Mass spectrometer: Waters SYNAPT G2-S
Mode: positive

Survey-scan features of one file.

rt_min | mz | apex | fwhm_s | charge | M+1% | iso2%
16.01 | 827.708 | 1.8e3 | 20 | 1 | 45 | -
16.01 | 538.164 | 1.4e3 | 29 | - | - | -
16.01 | 669.619 | 1.3e3 | 37 | - | - | -
16.01 | 815.708 | 1.3e3 | 29 | 1 | 63 | -
16.01 | 668.609 | 1.2e3 | 22 | - | - | -
16.01 | 445.119 | 1.1e3 | 49 | - | - | -
16.01 | 179.035 | 9.3e2 | 69 | - | - | -
16.01 | 640.584 | 9.1e2 | 32 | - | - | -
16.01 | 591.538 | 8.6e2 | 29 | - | - | -
16.01 | 547.471 | 7.8e2 | 74 | - | - | -
16.01 | 324.989 | 7.8e2 | 34 | - | - | -
16.01 | 237.079 | 6.2e2 | 139 | - | - | -
16.01 | 191.002 | 5.4e2 | 120 | - | - | -
16.07 | 551.502 | 8.8e3 | 32 | 1 | 38 | -
16.07 | 810.753 | 8.2e3 | 25 | 1 | 59 | 15
16.07 | 577.518 | 5.1e3 | 32 | 1 | 52 | -
16.07 | 603.533 | 3.7e3 | 36 | 1 | 47 | 23
16.07 | 565.518 | 3.2e3 | 32 | 1 | 28 | -
16.07 | 849.762 | 2.4e3 | 17 | - | - | -
16.07 | 694.634 | 6.9e2 | 37 | - | - | -
16.07 | 593.549 | 6.7e2 | 32 | - | - | -
16.07 | 372.101 | 5.6e2 | 49 | - | - | -
16.07 | 737.645 | 5.5e2 | 34 | - | - | -
16.07 | 780.153 | 4.2e2 | 34 | - | - | -
16.15 | 838.782 | 5.5e3 | 29 | 1 | 48 | 17
16.15 | 579.533 | 2.5e3 | 41 | 1 | 35 | -
16.15 | 829.718 | 1.2e3 | 53 | - | - | -
16.15 | 843.734 | 7.3e2 | 22 | - | - | -
16.15 | 768.694 | 6.3e2 | 17 | - | - | -
16.15 | 838.221 | 6.1e2 | 34 | - | - | -
16.21 | 369.351 | 1.2e3 | 58 | - | - | -
16.21 | 797.748 | 1.1e3 | 24 | - | - | -
16.21 | 208.034 | 8.6e2 | 127 | - | - | -
16.21 | 591.531 | 8.5e2 | 29 | - | - | -
16.21 | 512.415 | 8.0e2 | 127 | - | - | -
16.21 | 606.550 | 7.2e2 | 29 | - | - | -
16.29 | 763.220 | 3.0e3 | 65 | - | - | -
16.29 | 786.597 | 1.8e3 | 103 | - | - | -
16.29 | 829.651 | 1.7e3 | 25 | - | - | -
16.29 | 538.158 | 1.6e3 | 17 | - | - | -
16.29 | 209.165 | 1.4e3 | 49 | - | - | -
16.29 | 614.179 | 1.3e3 | 41 | - | - | -
16.29 | 794.716 | 1.1e3 | 127 | - | - | -
16.29 | 577.126 | 1.0e3 | 144 | - | - | -
16.29 | 605.552 | 9.6e2 | 29 | - | - | -
16.29 | 765.673 | 6.8e2 | 29 | - | - | -
16.29 | 228.101 | 5.6e2 | 37 | - | - | -
16.35 | 522.597 | 2.2e3 | 181 | 1 | 39 | -
16.35 | 786.601 | 1.3e3 | 41 | - | - | -
16.35 | 371.101 | 1.1e3 | 107 | - | - | -
16.35 | 538.172 | 9.5e2 | 25 | - | - | -
16.35 | 297.218 | 8.6e2 | 173 | - | - | -
16.35 | 752.246 | 7.4e2 | 24 | - | - | -
16.35 | 195.155 | 6.8e2 | 46 | - | - | -
16.35 | 495.441 | 6.5e2 | 42 | - | - | -
16.35 | 638.609 | 5.5e2 | 42 | - | - | -
16.35 | 194.119 | 5.2e2 | 34 | - | - | -
16.35 | 262.179 | 4.2e2 | 46 | - | - | -
16.35 | 746.545 | 4.2e2 | 29 | - | - | -
16.41 | 817.659 | 2.6e3 | 49 | 1 | 32 | -
16.41 | 796.748 | 1.1e3 | 20 | - | - | -
16.41 | 732.541 | 7.8e2 | 53 | - | - | -
16.41 | 804.642 | 7.6e2 | 29 | - | - | -
16.41 | 813.610 | 7.0e2 | 165 | - | - | -
16.41 | 195.122 | 6.8e2 | 53 | - | - | -
16.41 | 811.587 | 6.6e2 | 57 | - | - | -
16.41 | 222.085 | 6.0e2 | 69 | - | - | -
16.49 | 825.760 | 1.4e3 | 17 | - | - | -
16.49 | 457.268 | 7.0e2 | 58 | - | - | -
16.49 | 839.654 | 6.8e2 | 57 | - | - | -
16.49 | 236.165 | 6.0e2 | 95 | - | - | -
16.49 | 540.446 | 5.8e2 | 44 | - | - | -
16.49 | 717.517 | 5.4e2 | 37 | - | - | -
16.49 | 746.563 | 4.8e2 | 37 | - | - | -
16.49 | 697.651 | 4.8e2 | 44 | - | - | -
16.55 | 758.564 | 9.0e2 | 65 | - | - | -
16.55 | 505.095 | 7.6e2 | 73 | - | - | -
16.55 | 841.681 | 7.4e2 | 54 | - | - | -
16.55 | 615.178 | 7.1e2 | 25 | - | - | -
16.55 | 801.644 | 6.9e2 | 29 | - | - | -
16.55 | 153.140 | 4.8e2 | 32 | - | - | -
16.63 | 723.504 | 1.2e3 | 49 | - | - | -
16.63 | 782.723 | 8.5e2 | 107 | - | - | -
16.63 | 837.608 | 8.1e2 | 83 | - | - | -
16.63 | 212.166 | 6.7e2 | 66 | - | - | -
16.63 | 236.201 | 6.4e2 | 95 | - | - | -
16.63 | 491.053 | 6.2e2 | 66 | - | - | -
16.63 | 792.693 | 5.4e2 | 25 | - | - | -
16.63 | 772.609 | 4.4e2 | 66 | - | - | -
16.63 | 365.280 | 4.2e2 | 37 | - | - | -
16.69 | 551.630 | 5.3e3 | 103 | 1 | 20 | -
16.69 | 810.746 | 1.4e3 | 29 | - | - | -
16.69 | 846.691 | 1.3e3 | 29 | - | - | -
16.69 | 409.282 | 1.2e3 | 157 | - | - | -
16.69 | 279.207 | 5.7e2 | 49 | - | - | -
16.69 | 354.284 | 5.3e2 | 24 | - | - | -
16.69 | 235.182 | 5.2e2 | 25 | - | - | -
16.69 | 267.207 | 4.2e2 | 54 | - | - | -
16.77 | 696.646 | 1.2e3 | 69 | - | - | -
16.77 | 556.440 | 1.0e3 | 135 | - | - | -
